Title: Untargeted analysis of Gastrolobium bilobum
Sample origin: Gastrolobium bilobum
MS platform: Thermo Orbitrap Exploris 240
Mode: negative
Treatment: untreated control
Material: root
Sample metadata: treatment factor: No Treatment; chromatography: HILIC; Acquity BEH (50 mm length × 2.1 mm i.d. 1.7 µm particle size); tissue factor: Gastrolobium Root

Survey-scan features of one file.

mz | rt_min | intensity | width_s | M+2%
225.0170 | 0.22 | 3.1e5 | 1 | -
158.9250 | 0.22 | 1.6e5 | 1 | -
420.2355 | 0.22 | 1.1e5 | 2 | -
213.1132 | 0.22 | 8.8e4 | 2 | -
488.2439 | 0.22 | 5.7e4 | 1 | -
215.1652 | 0.22 | 5.1e4 | 2 | -
472.2487 | 0.22 | 3.4e5 | 1 | -
449.3234 | 0.22 | 1.6e5 | 1 | -
455.2586 | 0.22 | 1.5e5 | 1 | -
271.1915 | 0.22 | 1.3e5 | 1 | -
409.2530 | 0.22 | 8.9e4 | 1 | -
424.1200 | 0.22 | 7.5e4 | 1 | -
499.3277 | 0.22 | 6.0e4 | 1 | -
285.1707 | 0.22 | 5.8e4 | 2 | -
381.2309 | 0.22 | 5.2e4 | 1 | -
227.0226 | 0.22 | 5.2e4 | 1 | -
211.0612 | 0.22 | 1.6e5 | 1 | -
134.8947 | 0.22 | 1.2e5 | 4 | -
308.1211 | 0.22 | 1.1e5 | 1 | -
207.9186 | 0.22 | 1.1e5 | 4 | -
297.0405 | 0.22 | 8.7e4 | 1 | -
346.0567 | 0.22 | 7.6e4 | 1 | -
343.2137 | 0.22 | 7.6e4 | 1 | -
219.9501 | 0.22 | 6.5e4 | 1 | -
270.2074 | 0.22 | 6.2e4 | 1 | -
390.2137 | 0.22 | 6.1e4 | 1 | -
197.8898 | 0.22 | 5.0e4 | 3 | -
287.2227 | 0.22 | 5.0e4 | 2 | -
445.2293 | 0.22 | 4.6e4 | 1 | -
392.2292 | 0.22 | 4.5e4 | 1 | -
329.2335 | 0.22 | 3.7e5 | 1 | -
173.9262 | 0.22 | 2.8e5 | 4 | -
267.1602 | 0.22 | 1.1e5 | 1 | -
197.9631 | 0.22 | 8.3e4 | 2 | -
363.2139 | 0.22 | 6.3e4 | 1 | -
317.0628 | 0.22 | 6.1e4 | 1 | -
497.3120 | 0.22 | 4.4e4 | 1 | -
146.9660 | 0.23 | 5.6e5 | 3 | -
257.1759 | 0.23 | 2.3e5 | 1 | -
115.0149 | 0.23 | 2.2e5 | 1 | -
349.2095 | 0.23 | 1.8e5 | 1 | -
327.2178 | 0.23 | 1.6e5 | 2 | -
159.0663 | 0.23 | 1.0e5 | 1 | -
353.2003 | 0.23 | 9.5e4 | 1 | -
124.9840 | 0.23 | 8.2e4 | 2 | -
350.0884 | 0.23 | 8.1e4 | 1 | -
201.1496 | 0.23 | 7.5e4 | 1 | -
351.2144 | 0.23 | 5.9e4 | 1 | -
271.2280 | 0.23 | 5.4e4 | 1 | -
231.0874 | 0.23 | 5.0e4 | 1 | -
285.0071 | 0.23 | 5.0e4 | 1 | -
224.9087 | 0.23 | 4.3e4 | 2 | -
404.1927 | 0.23 | 3.9e5 | 1 | -
339.1084 | 0.23 | 2.7e5 | 1 | -
366.1993 | 0.23 | 1.8e5 | 1 | -
455.1900 | 0.23 | 1.6e5 | 1 | -
101.9338 | 0.23 | 1.2e5 | 2 | -
363.1790 | 0.23 | 9.8e4 | 1 | -
474.2344 | 0.23 | 7.4e4 | 1 | -
441.1222 | 0.23 | 5.8e4 | 1 | -
417.1966 | 0.23 | 5.4e4 | 1 | -
212.1009 | 0.23 | 5.1e4 | 1 | -
151.0037 | 0.23 | 4.2e4 | 1 | -
256.1555 | 0.23 | 3.0e5 | 1 | -
329.1609 | 0.23 | 2.9e5 | 1 | -
171.1026 | 0.23 | 2.6e5 | 1 | -
301.0719 | 0.23 | 1.8e5 | 1 | -
362.1720 | 0.23 | 1.7e5 | 1 | -
297.1344 | 0.23 | 1.4e5 | 1 | -
187.1339 | 0.23 | 9.6e4 | 2 | -
213.8796 | 0.23 | 8.7e4 | 2 | -
306.1196 | 0.23 | 5.8e4 | 1 | -
392.1564 | 0.23 | 5.8e4 | 1 | -
161.9136 | 0.23 | 4.3e4 | 1 | -
222.0772 | 0.23 | 2.3e5 | 1 | -
253.0507 | 0.23 | 7.8e4 | 1 | -
315.1813 | 0.23 | 5.5e4 | 1 | -
155.8657 | 0.23 | 5.4e4 | 3 | -
278.1529 | 0.23 | 4.8e4 | 1 | -
355.1584 | 0.23 | 4.5e4 | 1 | -
208.9857 | 0.24 | 3.7e5 | 1 | -
281.0280 | 0.24 | 2.6e5 | 1 | -
230.0307 | 0.24 | 1.7e5 | 1 | -
305.1718 | 0.24 | 1.5e5 | 1 | -
210.9830 | 0.24 | 1.1e5 | 1 | -
251.1277 | 0.24 | 4.6e4 | 1 | -
290.0282 | 0.24 | 4.1e5 | 1 | -
319.0461 | 0.24 | 2.9e5 | 1 | -
89.0244 | 0.24 | 2.7e5 | 14 | -
336.9991 | 0.24 | 2.0e5 | 1 | -
373.0929 | 0.24 | 2.0e5 | 1 | -
129.0193 | 0.24 | 1.4e5 | 1 | -
345.9788 | 0.24 | 1.3e5 | 1 | -
123.0451 | 0.24 | 1.1e5 | 1 | -
367.8893 | 0.24 | 7.0e4 | 1 | -
310.1638 | 0.24 | 4.7e4 | 1 | -
268.0941 | 0.24 | 4.4e4 | 1 | -
304.9757 | 0.24 | 5.2e5 | 1 | -
273.0378 | 0.24 | 2.4e5 | 1 | -
277.1446 | 0.24 | 1.5e5 | 1 | -
117.0710 | 0.24 | 1.2e5 | 1 | -
159.1026 | 0.24 | 1.1e5 | 1 | -
51.2630 | 0.24 | 8.2e4 | 1 | -
306.0025 | 0.24 | 6.0e4 | 1 | -
294.9465 | 0.24 | 5.7e4 | 1 | -
213.0152 | 0.24 | 4.6e4 | 1 | -
272.1866 | 0.24 | 2.5e5 | 1 | -
365.8922 | 0.24 | 1.1e5 | 1 | -
353.2157 | 0.24 | 9.9e4 | 1 | -
162.9029 | 0.24 | 9.5e4 | 1 | -
335.0411 | 0.24 | 7.6e4 | 1 | -
252.0734 | 0.24 | 6.8e4 | 1 | -
329.9157 | 0.24 | 6.4e4 | 1 | -
220.0548 | 0.24 | 5.2e4 | 1 | -
323.1825 | 0.25 | 3.3e5 | 1 | -
347.1349 | 0.25 | 2.0e5 | 1 | -
195.0066 | 0.25 | 9.4e4 | 1 | -
296.1632 | 0.25 | 8.8e4 | 1 | -
153.8686 | 0.25 | 7.5e4 | 4 | -
200.1294 | 0.25 | 6.2e4 | 1 | -
194.9886 | 0.25 | 5.2e4 | 2 | -
159.0299 | 0.25 | 5.5e5 | 1 | -
171.0663 | 0.25 | 4.5e5 | 1 | -
99.0088 | 0.25 | 3.8e5 | 1 | -
126.9051 | 0.25 | 3.2e5 | 1 | -
257.8192 | 0.25 | 2.7e5 | 1 | -
255.8223 | 0.25 | 2.6e5 | 1 | -
226.8013 | 0.25 | 2.2e5 | 1 | -
259.8161 | 0.25 | 1.3e5 | 1 | -
290.0883 | 0.25 | 1.2e5 | 0 | -
316.7391 | 0.25 | 8.7e4 | 2 | -
291.1561 | 0.25 | 7.5e4 | 1 | -
127.0765 | 0.25 | 4.6e4 | 1 | -
195.8109 | 0.25 | 4.4e5 | 1 | -
329.2333 | 0.25 | 3.4e5 | 1 | -
199.8049 | 0.25 | 2.8e5 | 1 | -
224.8034 | 0.25 | 2.6e5 | 1 | -
127.1129 | 0.25 | 2.2e5 | 1 | -
241.1059 | 0.25 | 2.0e5 | 1 | -
273.0438 | 0.25 | 1.7e5 | 1 | -
330.0412 | 0.25 | 1.5e5 | 1 | -
314.0465 | 0.25 | 1.2e5 | 1 | -
410.1621 | 0.25 | 9.3e4 | 1 | -
257.0806 | 0.25 | 8.6e4 | 1 | -
381.1920 | 0.25 | 8.3e4 | 1 | -
258.0959 | 0.25 | 6.5e4 | 1 | -
297.9826 | 0.25 | 6.2e4 | 1 | -
201.8022 | 0.25 | 5.5e4 | 1 | -
224.8269 | 0.25 | 5.4e4 | 1 | -
226.1452 | 0.25 | 4.6e4 | 1 | -
185.0091 | 0.25 | 4.8e5 | 1 | -
213.9638 | 0.25 | 3.8e5 | 1 | -
457.2056 | 0.25 | 3.6e5 | 1 | -
468.0776 | 0.25 | 3.3e5 | 1 | 63
273.1709 | 0.25 | 2.3e5 | 1 | -
504.0548 | 0.25 | 1.7e5 | 1 | -
365.1948 | 0.25 | 1.5e5 | 1 | -
271.0010 | 0.25 | 1.3e5 | 1 | -
272.9990 | 0.25 | 1.2e5 | 1 | -
239.0926 | 0.25 | 9.3e4 | 1 | -
201.1132 | 0.26 | 5.5e5 | 1 | -
256.1126 | 0.26 | 3.8e5 | 1 | -
283.1104 | 0.26 | 2.3e5 | 1 | -
266.0671 | 0.26 | 2.3e5 | 1 | -
189.0769 | 0.26 | 2.0e5 | 1 | -
433.1086 | 0.26 | 1.4e5 | 1 | -
240.1606 | 0.26 | 1.4e5 | 1 | -
392.1929 | 0.26 | 1.0e5 | 1 | -
460.1279 | 0.26 | 7.7e4 | 1 | -
428.1904 | 0.26 | 7.4e4 | 1 | -
367.1762 | 0.26 | 7.4e4 | 1 | -
202.0729 | 0.26 | 5.5e4 | 3 | -
315.1815 | 0.26 | 4.3e5 | 1 | -
361.2232 | 0.26 | 3.8e5 | 1 | -
163.0401 | 0.26 | 3.3e5 | 1 | -
160.8420 | 0.26 | 2.9e5 | 1 | -
301.1657 | 0.26 | 2.8e5 | 1 | -
214.1449 | 0.26 | 2.4e5 | 1 | -
426.1354 | 0.26 | 1.9e5 | 1 | -
213.0770 | 0.26 | 1.3e5 | 1 | -
285.1344 | 0.26 | 1.2e5 | 1 | -
211.0612 | 0.26 | 1.2e5 | 1 | -
199.0612 | 0.26 | 1.2e5 | 1 | -
191.8551 | 0.26 | 1.1e5 | 1 | -
241.0354 | 0.26 | 1.0e5 | 1 | -
353.1607 | 0.26 | 9.5e4 | 1 | -
271.0826 | 0.26 | 7.0e4 | 1 | -
169.0506 | 0.26 | 5.0e4 | 1 | -
299.1864 | 0.26 | 4.5e4 | 1 | -
287.0225 | 0.26 | 4.6e5 | 1 | -
429.1218 | 0.26 | 4.3e5 | 1 | -
325.1294 | 0.26 | 4.1e5 | 1 | -
162.8391 | 0.26 | 3.6e5 | 1 | -
225.1132 | 0.26 | 3.5e5 | 1 | -
146.9660 | 0.26 | 3.3e5 | 0 | -
132.8678 | 0.26 | 3.1e5 | 1 | -
179.0350 | 0.26 | 2.8e5 | 1 | -
257.1394 | 0.26 | 2.3e5 | 1 | -
270.0201 | 0.26 | 2.3e5 | 1 | -
216.8770 | 0.26 | 1.8e5 | 1 | -
